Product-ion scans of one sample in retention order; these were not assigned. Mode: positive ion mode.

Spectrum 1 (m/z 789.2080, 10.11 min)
strong (>30%): 785.541 789.210
medium (5-30%): 115.076 124.089 740.166 740.833 784.869 785.203 787.226 787.550

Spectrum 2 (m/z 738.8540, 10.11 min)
strong (>30%): 735.501 735.834 736.174 736.496
medium (5-30%): 175.133 467.309 721.162 735.904 736.995 738.851

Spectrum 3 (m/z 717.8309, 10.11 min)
strong (>30%): 714.727 714.979 715.485 715.815 716.148
medium (5-30%): 409.269 438.794 447.290 467.308 663.449

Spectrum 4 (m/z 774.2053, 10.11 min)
strong (>30%): 770.190 770.528 774.199
medium (5-30%): 720.820 721.152 754.866 769.862 770.866 771.190 771.524

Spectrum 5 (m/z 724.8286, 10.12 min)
strong (>30%): 685.437 686.438 721.157 721.493 721.826 724.826
medium (5-30%): 663.455 706.481 720.825 722.159

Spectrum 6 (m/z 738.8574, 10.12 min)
strong (>30%): 175.134 389.251 679.463 735.499 735.831 736.166 736.516 736.745
medium (5-30%): 233.178 379.254

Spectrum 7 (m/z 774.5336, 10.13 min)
strong (>30%): 770.524 770.854 774.527
medium (5-30%): 720.818 721.171 754.848 755.184 755.504 770.186 771.187

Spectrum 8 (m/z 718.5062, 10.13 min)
strong (>30%): 306.214 438.292 467.301 663.457 714.979 715.479 715.809 716.154 716.484 716.818

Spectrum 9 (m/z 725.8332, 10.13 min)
strong (>30%): 685.439 725.831
medium (5-30%): 686.447 706.151 706.490
weak (<5%): 108.089 687.452 721.822 722.165 723.485

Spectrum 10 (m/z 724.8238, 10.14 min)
strong (>30%): 685.436 721.159 721.496 721.834 724.826
medium (5-30%): 117.089 389.247 686.439 722.149 722.236

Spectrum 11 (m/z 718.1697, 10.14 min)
strong (>30%): 715.480 715.815 716.148 716.474
medium (5-30%): 379.241 408.261 525.351 679.452 714.480 714.719

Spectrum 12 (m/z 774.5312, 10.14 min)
strong (>30%): 770.526 774.532
medium (5-30%): 117.092 721.160 754.849 755.169 755.855 770.201 770.858 771.180

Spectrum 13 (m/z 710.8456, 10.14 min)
strong (>30%): 706.819 707.150 707.485
medium (5-30%): 117.091 663.459 706.480 707.821 708.155 708.495
weak (<5%): 175.136

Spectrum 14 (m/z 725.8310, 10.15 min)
strong (>30%): 725.829
medium (5-30%): 685.435 686.439 706.483
weak (<5%): 108.087 117.090 706.829 722.161 722.481 723.483

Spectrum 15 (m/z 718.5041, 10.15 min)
strong (>30%): 715.485 715.813 716.147 716.483
medium (5-30%): 117.090 186.123 437.283 496.323 602.407 679.465

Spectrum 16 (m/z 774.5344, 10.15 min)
strong (>30%): 770.533 770.856 774.531
medium (5-30%): 706.834 721.161 726.253 754.857 755.522 770.192 771.191

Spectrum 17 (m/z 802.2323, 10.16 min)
strong (>30%): 798.201 798.529 798.584 798.872 799.209 799.537 800.066 802.222
medium (5-30%): 749.513 799.885

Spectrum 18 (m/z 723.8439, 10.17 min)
strong (>30%): 685.435 720.826 721.160 721.490 721.829
medium (5-30%): 117.089 686.443 706.483 722.158 722.215

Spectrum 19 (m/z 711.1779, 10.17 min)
strong (>30%): 707.151 707.488 707.827
medium (5-30%): 175.133 215.143 487.313 706.807 708.165 709.482 709.611

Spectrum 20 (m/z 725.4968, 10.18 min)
strong (>30%): 725.495
medium (5-30%): 685.445
weak (<5%): 215.148 686.429 706.150 721.496 721.830 722.223 723.508 723.838

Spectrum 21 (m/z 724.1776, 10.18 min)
strong (>30%): 685.444 720.825 721.159 721.498
medium (5-30%): 101.096 234.833 447.292 721.826 722.162 724.173

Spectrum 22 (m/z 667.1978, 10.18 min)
strong (>30%): 667.191
medium (5-30%): 175.128 244.158 371.245 496.266 497.319 663.668 663.928 664.952 665.491

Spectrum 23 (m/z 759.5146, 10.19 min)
strong (>30%): 755.514 755.847 759.515
medium (5-30%): 706.150 740.501 740.835 755.189 756.035 756.184 756.533

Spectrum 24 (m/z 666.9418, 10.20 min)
strong (>30%): 551.324 663.469 663.696 664.441 666.950
medium (5-30%): 279.172 396.752 436.297 439.194 496.268

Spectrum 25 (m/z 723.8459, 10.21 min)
strong (>30%): 117.091 175.133 267.172 685.433 720.822 721.157 721.501 722.153
medium (5-30%): 99.080 723.852

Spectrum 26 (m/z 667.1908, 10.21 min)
strong (>30%): 121.062 215.089 281.130 327.077 467.298 623.759 633.999 663.708 664.184 667.194

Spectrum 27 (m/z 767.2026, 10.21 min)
strong (>30%): 233.179 525.350 709.464 740.512 740.837 763.870 764.175 764.515 765.183 765.526

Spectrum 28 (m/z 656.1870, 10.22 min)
strong (>30%): 652.686 653.968 656.188
medium (5-30%): 191.937 295.066 351.243 633.998 652.930 653.180 654.485

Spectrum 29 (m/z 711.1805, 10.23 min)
strong (>30%): 108.086 707.487
medium (5-30%): 101.095 115.074 137.105 186.126 233.173 706.365 707.136 709.462

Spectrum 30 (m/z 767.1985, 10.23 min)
strong (>30%): 101.070 725.488 725.828 740.509 741.182 745.492 763.527 764.524 765.169 765.512
